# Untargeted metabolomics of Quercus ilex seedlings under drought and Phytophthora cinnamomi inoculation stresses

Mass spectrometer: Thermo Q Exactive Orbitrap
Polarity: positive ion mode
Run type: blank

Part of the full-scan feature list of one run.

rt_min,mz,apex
11.47,179.0673,3.3e5
11.47,104.0097,3.1e5
11.47,297.2396,2.9e5
11.47,252.9166,2.9e5
11.47,304.9323,3.0e5
11.47,155.0007,2.9e5
11.48,139.9876,4.3e5
11.48,237.0739,3.7e5
11.48,257.1354,3.1e5
11.48,164.0011,3.1e5
11.48,249.1831,3.0e5
11.48,421.3280,5.2e5
11.48,90.0911,3.0e5
11.48,315.9161,2.8e5
11.49,449.3595,9.0e5
11.49,201.0996,7.1e5
11.49,295.1876,3.0e5
11.49,139.0543,2.5e5
11.49,176.1278,5.6e5
11.49,158.9974,3.3e5
11.50,201.1015,6.2e5
11.50,352.3567,6.1e5
11.50,374.3385,4.7e5
11.50,136.0040,3.4e5
11.50,167.9879,3.4e5
11.50,133.0301,4.4e5
11.51,603.5424,1.8e6
11.51,536.1645,9.7e5
11.51,285.1669,4.3e5
11.51,622.8409,4.6e5
11.51,193.1308,4.0e5
11.51,305.2448,3.0e5
11.52,578.6587,8.4e5
11.52,487.3594,3.8e5
11.52,201.1221,3.5e5
11.52,89.9607,3.0e5
11.52,302.9362,2.7e5
11.52,159.0156,1.0e6
11.52,120.1016,3.6e5
11.52,143.0381,3.5e5
11.52,201.0231,3.1e5
11.52,346.9568,2.7e5
11.52,181.0290,2.6e5
11.53,447.3449,2.0e6
11.53,156.0264,3.5e5
11.53,485.3020,7.1e5
11.53,174.0814,4.6e5
11.53,336.9302,3.4e5
11.53,150.0264,3.4e5
11.54,219.1738,4.1e5
11.54,479.2607,3.7e5
11.54,165.0882,3.4e5
11.54,251.1248,3.3e5
11.54,136.9309,2.6e5
11.54,696.8453,4.6e5
11.54,634.8749,3.6e5
11.54,171.1487,3.2e5
11.55,112.0755,4.6e5
11.55,324.2163,3.7e5
11.55,318.1179,3.5e5
11.55,101.0988,3.4e5
11.55,231.9636,3.0e5
11.56,90.0911,3.1e5
11.56,142.9606,3.0e5
11.56,201.0991,7.9e5
11.56,394.3458,5.1e5
11.57,362.3385,1.4e6
11.57,191.9951,2.8e5
11.57,521.3803,8.3e5
11.57,340.3569,5.8e5
11.57,269.1355,5.0e5
11.57,189.0430,3.3e5
11.57,395.3489,3.3e5
11.57,483.3437,3.1e5
11.57,497.3957,3.1e5
11.57,130.0554,3.0e5
11.58,255.1198,5.1e5
11.58,96.0417,4.0e5
11.58,163.1243,3.3e5
11.58,120.1016,2.8e5
11.58,156.0264,3.1e5
11.59,341.2658,3.6e5
11.59,131.1622,3.4e5
11.59,164.0011,3.1e5
11.60,104.1067,4.0e5
11.60,161.0562,3.4e5
11.60,72.0806,4.0e5
11.60,202.9457,2.7e5
11.61,112.0755,3.9e5
11.61,128.1431,3.6e5
11.61,85.9628,3.3e5
11.61,220.8905,3.1e5
11.61,164.9900,4.3e5
11.61,251.1248,4.0e5
11.61,116.9912,3.8e5
11.61,165.0883,3.1e5
11.62,116.9900,1.1e6
11.62,159.0154,8.7e5
11.63,389.2502,4.3e5
11.63,179.0674,3.8e5
11.63,253.1770,3.5e5
11.63,267.1198,3.5e5
11.63,315.1771,3.3e5
11.63,124.0755,4.4e5
11.63,301.1589,3.2e5
11.64,201.0998,7.8e5
11.64,74.0679,3.5e5
11.64,223.1301,3.4e5
11.64,570.8258,3.3e5
11.64,205.0680,3.2e5
11.64,175.0324,2.6e5
11.65,171.1487,3.8e5
11.65,139.9876,3.8e5
11.65,181.0001,3.6e5
11.65,247.1022,3.5e5
11.65,324.2163,3.3e5
11.65,221.9375,3.3e5
11.66,136.0040,3.4e5
11.66,91.9798,3.4e5
11.66,302.9362,3.4e5
11.66,167.9878,3.4e5
11.66,403.1905,4.1e5
11.66,285.1669,4.0e5
11.66,123.0994,3.5e5
11.66,124.9721,3.4e5
11.66,85.9628,3.4e5
11.66,210.0180,2.9e5
11.67,131.9501,3.9e5
11.67,121.0525,3.8e5
11.67,293.9340,3.7e5
11.67,138.0664,3.2e5
11.67,267.1926,3.1e5
11.68,130.0173,3.1e5
11.68,175.0324,2.9e5
11.68,353.2445,4.4e5
11.68,71.9880,3.8e5
11.68,242.9249,3.7e5
11.68,187.0573,3.4e5
11.68,551.6310,3.2e5
11.69,150.1275,4.5e5
11.69,340.9313,4.0e5
11.69,252.9166,3.6e5
11.69,155.0007,3.5e5
11.69,150.0081,2.9e5
11.69,217.0318,2.9e5
11.69,159.9689,5.3e5
11.69,112.0755,5.1e5
11.69,324.2163,4.6e5
11.69,634.8748,4.0e5
11.69,267.1563,3.7e5
11.69,127.0475,3.6e5
11.69,424.8449,3.4e5
11.69,185.9583,3.2e5
11.69,203.0523,3.1e5
11.69,281.1720,3.1e5
11.69,504.8662,2.9e5
11.70,467.3157,5.4e5
11.70,120.0558,3.2e5
11.70,202.9457,2.9e5
11.70,409.3281,1.1e6
11.71,124.0754,4.8e5
11.71,235.0096,3.7e5
11.71,163.1242,3.6e5
11.71,356.8576,2.9e5
11.71,570.8263,2.8e5
11.72,376.3543,1.3e6
11.72,262.9921,5.5e5
11.72,247.1022,4.2e5
11.72,159.9689,5.6e5
11.72,269.2082,3.6e5
11.72,221.9375,3.3e5
11.73,610.1833,1.5e6
11.73,223.0935,4.1e5
11.73,292.9240,3.9e5
11.73,72.0806,3.6e5
11.73,330.9029,3.2e5
11.73,140.9955,3.2e5
11.73,164.1277,5.1e5
11.73,124.9721,4.5e5
11.73,349.1824,4.3e5
11.73,90.0911,3.9e5
11.73,489.2632,3.7e5
11.73,928.6935,3.5e5
11.73,142.9612,3.3e5
11.73,253.1770,3.2e5
11.74,318.1178,4.0e5
11.74,569.4320,2.9e5
11.74,341.2658,4.4e5
11.74,311.2552,3.0e5
11.75,76.0472,5.1e5
11.75,487.3595,3.1e5
11.75,94.0649,3.1e5
11.75,193.1308,4.3e5
11.75,131.1622,3.8e5
11.75,158.9974,3.5e5
11.75,227.9691,3.3e5
11.76,217.0680,4.6e5
11.76,235.0096,4.5e5
11.76,479.2605,4.4e5
11.76,167.0666,4.0e5
